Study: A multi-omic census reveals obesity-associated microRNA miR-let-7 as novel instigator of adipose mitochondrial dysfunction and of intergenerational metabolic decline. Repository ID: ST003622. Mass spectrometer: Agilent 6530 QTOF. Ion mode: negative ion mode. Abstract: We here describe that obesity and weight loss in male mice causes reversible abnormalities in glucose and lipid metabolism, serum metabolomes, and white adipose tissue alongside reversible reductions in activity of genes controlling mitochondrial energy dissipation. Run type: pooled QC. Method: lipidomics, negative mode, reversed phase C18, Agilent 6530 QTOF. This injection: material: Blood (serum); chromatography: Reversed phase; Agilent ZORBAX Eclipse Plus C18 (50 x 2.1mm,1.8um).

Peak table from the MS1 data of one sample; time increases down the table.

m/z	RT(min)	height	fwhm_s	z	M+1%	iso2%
101.002	10.86	2.2e3	20	-	-	-
523.010	10.86	1.4e3	3	-	-	-
113.992	10.87	1.8e3	68	-	-	-
469.207	10.87	1.5e3	3	-	-	-
529.027	10.87	1.5e3	4	-	-	-
511.019	10.87	1.4e3	16	-	-	-
663.019	10.87	1.2e3	14	-	-	-
827.004	10.87	1.2e3	34	-	-	-
192.962	10.87	1.2e3	18	-	-	-
547.016	10.87	1.1e3	5	-	-	-
159.081	10.88	2.3e3	18	-	-	-
219.013	10.88	1.4e3	6	-	-	-
142.119	10.88	1.2e3	2	-	-	-
155.005	10.89	2.5e3	5	-	-	-
282.979	10.89	1.6e3	30	-	-	-
961.045	10.89	1.2e3	5	-	-	-
611.016	10.89	1.2e3	20	-	-	-
456.021	10.89	1.1e3	7	-	-	-
225.023	10.90	1.6e3	3	-	-	-
423.138	10.90	1.5e3	12	-	-	-
687.013	10.90	1.5e3	5	-	-	-
337.232	10.90	1.4e3	18	-	-	-
227.204	10.90	1.2e3	16	-	-	-
139.010	10.90	1.1e3	23	-	-	-
113.074	10.91	2.4e3	24	-	-	-
983.004	10.91	2.1e3	51	-	-	-
523.003	10.91	1.6e3	5	-	-	-
390.004	10.91	1.5e3	6	-	-	-
101.021	10.92	1.7e3	6	-	-	-
292.035	10.92	1.3e3	8	-	-	-
403.120	10.92	1.3e3	10	-	-	-
160.062	10.92	1.2e3	13	-	-	-
239.001	10.93	1.4e3	4	-	-	-
961.025	10.94	1.1e3	2	-	-	-
240.983	10.95	1.6e3	24	-	-	-
469.211	10.95	1.6e3	4	-	-	-
465.019	10.95	1.3e3	29	-	-	-
373.202	10.95	1.1e3	10	-	-	-
504.134	10.95	1.1e3	17	-	-	-
169.063	10.96	1.2e3	6	-	-	-
212.104	10.96	1.1e3	7	-	-	-
447.025	10.97	2.3e3	7	-	-	-
299.147	10.97	1.5e3	9	-	-	-
226.000	10.97	1.5e3	40	-	-	-
663.030	10.97	1.3e3	6	-	-	-
225.026	10.98	1.9e3	9	-	-	-
241.219	10.98	1.2e3	7	-	-	-
219.008	10.98	1.2e3	4	-	-	-
271.089	10.98	1.2e3	6	-	-	-
101.006	11.00	2.2e3	4	-	-	-
389.032	11.00	1.9e3	54	-	-	-
948.902	11.00	1.4e3	7	-	-	-
142.119	11.00	1.3e3	14	-	-	-
605.007	11.00	1.5e3	27	-	-	-
307.031	11.02	2.0e3	61	-	-	-
635.033	11.02	1.3e3	11	-	-	-
146.973	11.02	1.2e3	4	-	-	-
693.013	11.02	1.1e3	7	-	-	-
241.095	11.02	1.1e3	11	-	-	-
629.014	11.03	1.2e3	18	-	-	-
949.003	11.03	1.2e3	7	-	-	-
909.002	11.03	1.1e3	77	-	-	-
169.069	11.04	1.1e3	4	-	-	-
221.004	11.04	1.5e3	8	-	-	-
553.031	11.04	1.4e3	12	-	-	-
113.075	11.05	2.1e3	2	-	-	-
745.017	11.05	1.4e3	5	-	-	-
611.013	11.05	1.2e3	13	-	-	-
159.080	11.06	2.4e3	10	-	-	-
202.036	11.06	1.3e3	3	-	-	-
865.023	11.06	1.2e3	44	-	-	-
650.997	11.06	1.2e3	24	-	-	-
523.004	11.07	1.5e3	5	-	-	-
482.154	11.07	1.5e3	52	-	-	-
560.995	11.07	1.4e3	38	-	-	-
182.992	11.07	1.3e3	12	-	-	-
465.015	11.07	1.1e3	11	-	-	-
554.012	11.07	1.1e3	61	-	-	-
195.085	11.08	1.1e3	4	-	-	-
288.018	11.09	2.1e3	2	-	-	-
396.990	11.09	1.1e3	13	-	-	-
240.101	11.09	1.8e3	22	-	-	-
282.980	11.09	1.6e3	9	-	-	-
397.230	11.09	1.6e3	45	-	-	-
303.006	11.09	1.1e3	14	-	-	-
375.185	11.10	1.5e3	4	-	-	-
1053.901	11.11	1.2e3	4	-	-	-
212.100	11.11	1.2e3	4	-	-	-
192.966	11.11	1.1e3	4	-	-	-
325.187	11.12	2.4e3	44	-	-	-
663.027	11.12	1.3e3	18	-	-	-
203.033	11.13	2.0e3	59	-	-	-
487.307	11.13	1.5e3	48	-	-	-
693.013	11.13	1.2e3	19	-	-	-
239.007	11.13	1.2e3	6	-	-	-
421.161	11.14	2.4e3	24	-	-	-
217.127	11.14	2.2e3	4	-	-	-
489.288	11.14	1.6e3	11	-	-	-
529.024	11.14	1.6e3	13	-	-	-
381.232	11.14	1.3e3	19	-	-	-
